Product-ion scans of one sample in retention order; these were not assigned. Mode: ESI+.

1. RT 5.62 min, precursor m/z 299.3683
{111.115, 43};{151.112, 36};{153.094, 25};{154.936, 32};{172.864, 30};{181.115, 38};{183.992, 44};{211.204, 30};{221.224, 7};{235.201, 33};{252.265, 27};{252.775, 8};{253.263, 25};{254.280, 23};{256.022, 46};{257.248, 32};{262.230, 18};{263.236, 32};{264.261, 23};{275.258, 25};{277.063, 28};{281.142, 27};{281.246, 32};{282.281, 100};{284.288, 24};{297.128, 32}

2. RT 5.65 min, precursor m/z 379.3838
{123.082, 44};{163.075, 49};{163.111, 51};{183.129, 32};{192.974, 67};{201.092, 58};{218.104, 47};{227.048, 35};{245.055, 27};{249.150, 100};{249.232, 24};{250.150, 45};{262.140, 56};{263.162, 36};{277.186, 43};{281.246, 50};{283.101, 57};{294.367, 28};{311.105, 25};{312.128, 42};{313.134, 36};{319.234, 56};{320.220, 30};{321.196, 55};{328.220, 45};{334.891, 22};{340.710, 64};{341.176, 42};{343.256, 38};{348.972, 45};{360.224, 26};{377.229, 83}

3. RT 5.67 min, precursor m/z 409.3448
{109.090, 50};{119.978, 78};{138.025, 81};{193.076, 69};{194.062, 96};{205.046, 61};{205.126, 87};{211.152, 26};{221.003, 52};{221.150, 56};{229.146, 78};{239.117, 24};{242.028, 85};{255.039, 63};{257.045, 72};{295.166, 74};{349.195, 61};{366.076, 65};{367.211, 41};{368.180, 74};{372.262, 59};{373.191, 98};{383.016, 100};{390.238, 70};{393.239, 17};{394.456, 61};{407.164, 57};{407.198, 70};{407.235, 69}

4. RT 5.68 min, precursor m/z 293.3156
{107.055, 70};{107.085, 69};{112.114, 45};{114.095, 61};{133.099, 37};{140.064, 54};{160.130, 100};{161.129, 52};{163.080, 55};{169.192, 15};{175.032, 54};{183.105, 56};{201.090, 19};{202.076, 36};{207.097, 51};{223.129, 67};{232.174, 66};{233.149, 34};{235.055, 55};{235.140, 41};{247.210, 40};{258.125, 72};{273.205, 40};{277.183, 43};{277.209, 33};{278.211, 51};{291.116, 27};{291.182, 70}

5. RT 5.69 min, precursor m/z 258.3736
{91.122, 8};{123.887, 14};{127.998, 12};{145.099, 10};{153.025, 31};{164.895, 23};{171.098, 20};{191.980, 24};{194.231, 21};{210.049, 28};{210.210, 23};{211.994, 18};{216.766, 20};{226.171, 7};{240.264, 100};{243.108, 21};{256.255, 17}

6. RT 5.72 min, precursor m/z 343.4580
{95.089, 24};{123.009, 17};{137.059, 36};{144.950, 11};{154.081, 25};{155.103, 31};{239.053, 26};{240.239, 33};{243.135, 28};{246.073, 24};{249.258, 35};{250.951, 37};{252.861, 21};{254.205, 13};{255.002, 26};{255.240, 22};{257.231, 22};{258.193, 28};{271.167, 26};{273.252, 32};{279.105, 31};{281.163, 15};{282.276, 86};{283.283, 100};{291.265, 35};{300.156, 26};{302.079, 29};{306.104, 17};{310.251, 24};{313.177, 21};{326.303, 56};{327.213, 20};{329.167, 21};{340.263, 18};{341.280, 38}

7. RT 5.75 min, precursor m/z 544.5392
{98.986, 41};{104.107, 37};{145.060, 36};{149.098, 48};{158.990, 42};{166.086, 62};{183.173, 41};{184.074, 50};{205.101, 49};{207.992, 38};{245.134, 64};{253.096, 34};{257.135, 43};{271.111, 50};{303.214, 39};{315.234, 35};{327.267, 35};{335.238, 53};{341.163, 41};{369.259, 40};{373.162, 46};{405.190, 44};{419.218, 47};{429.243, 37};{446.254, 57};{447.693, 44};{459.146, 48};{477.273, 41};{481.573, 50};{483.251, 100};{511.365, 35};{525.369, 36};{529.344, 38};{530.265, 50};{541.293, 52};{542.337, 90}

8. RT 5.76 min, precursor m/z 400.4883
{84.890, 92};{105.069, 100};{105.952, 56};{107.086, 82};{121.099, 50};{155.065, 65};{171.139, 68};{173.066, 65};{193.162, 81};{207.146, 81};{261.107, 47};{277.740, 42};{278.284, 34};{281.248, 71};{282.249, 40};{291.283, 58};{293.211, 60};{296.159, 60};{302.203, 82};{305.140, 68};{306.170, 84};{308.169, 52};{313.177, 68};{334.371, 34};{357.737, 84};{380.105, 73};{385.290, 71};{390.188, 69};{398.232, 86};{398.300, 47}

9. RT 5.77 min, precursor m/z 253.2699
{107.082, 63};{111.122, 70};{138.094, 79};{141.126, 89};{151.107, 70};{161.138, 35};{167.103, 23};{175.146, 68};{185.965, 39};{193.115, 75};{194.173, 75};{195.128, 96};{205.243, 93};{218.116, 91};{235.196, 77};{237.221, 100}

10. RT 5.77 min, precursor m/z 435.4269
{143.047, 45};{149.059, 44};{161.032, 40};{187.943, 47};{199.092, 48};{223.141, 25};{249.079, 54};{251.178, 93};{275.203, 59};{276.147, 36};{295.123, 36};{295.195, 29};{301.032, 62};{301.222, 48};{305.130, 36};{331.184, 45};{362.874, 25};{381.177, 46};{394.194, 46};{399.285, 24};{400.244, 36};{402.053, 41};{403.223, 24};{407.747, 48};{409.344, 43};{416.225, 32};{417.234, 46};{417.964, 49};{418.217, 58};{433.223, 34};{433.261, 100}

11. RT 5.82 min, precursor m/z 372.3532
{111.078, 25};{132.987, 34};{160.023, 32};{162.019, 100};{163.015, 26};{199.065, 27};{227.070, 36};{255.167, 25};{263.241, 25};{267.165, 25};{268.256, 44};{270.764, 32};{278.899, 33};{282.269, 26};{283.280, 20};{284.148, 7};{284.225, 26};{286.103, 8};{294.245, 31};{311.174, 11};{313.146, 27};{329.171, 19};{330.164, 12};{337.275, 27};{347.922, 23};{351.689, 38};{368.258, 42}

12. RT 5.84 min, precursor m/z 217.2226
{88.118, 56};{101.059, 53};{153.089, 45};{157.104, 83};{158.043, 42};{163.086, 70};{170.105, 65};{198.876, 56};{199.130, 100};{201.967, 45};{209.064, 82}

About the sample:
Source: Homo sapiens
MS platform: maXis
Method: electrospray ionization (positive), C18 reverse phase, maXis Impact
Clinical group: healthy
Extract: ethanol-water (1:1)
Material: skin swab
Study: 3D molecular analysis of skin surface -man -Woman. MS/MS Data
